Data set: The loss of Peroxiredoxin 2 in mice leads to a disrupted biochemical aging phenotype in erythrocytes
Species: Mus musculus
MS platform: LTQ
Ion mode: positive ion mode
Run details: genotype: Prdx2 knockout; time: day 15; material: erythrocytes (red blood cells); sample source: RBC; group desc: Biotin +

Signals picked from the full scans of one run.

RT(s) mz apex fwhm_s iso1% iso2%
39 614.6 1.2e5 4 21 23
39 170.9 1.1e5 4 - -
39 496.7 1.0e5 3 17 16
39 189.2 1.9e6 2 - -
39 175.0 7.5e5 4 7 6
39 159.0 1.4e5 5 - -
39 104.1 1.1e6 1 7 -
40 185.0 1.4e5 1 - -
40 134.1 9.3e4 1 - -
40 147.1 1.7e6 2 10 2
40 99.2 1.0e5 4 - -
40 210.1 3.2e5 2 - -
40 131.0 8.9e4 5 - -
41 285.9 1.4e6 3 8 4
41 258.1 7.0e5 2 9 -
41 205.1 5.5e5 4 12 -
41 226.1 3.7e5 3 - -
41 472.7 1.9e5 3 18 6
41 117.0 9.4e4 5 - -
41 170.0 1.3e6 3 9 3
41 357.0 7.0e5 2 15 7
41 374.7 6.2e5 2 10 5
41 201.9 5.6e5 2 8 20
41 152.1 4.0e5 3 - -
41 339.1 3.2e5 2 15 6
41 356.1 2.5e5 2 - -
41 219.9 2.3e5 2 11 5
41 187.9 1.9e5 2 - -
41 397.0 1.1e5 4 27 -
41 187.2 9.9e4 3 - -
41 338.2 9.6e4 2 - -
42 118.1 5.7e5 3 9 -
42 176.1 2.4e5 2 9 -
42 373.9 1.1e5 2 - -
44 132.1 6.6e5 2 8 -
45 374.2 8.9e4 3 - -
45 116.1 2.8e5 2 - -
46 162.1 1.2e5 2 - -
47 457.1 1.6e5 2 27 19
48 230.1 2.3e5 3 15 8
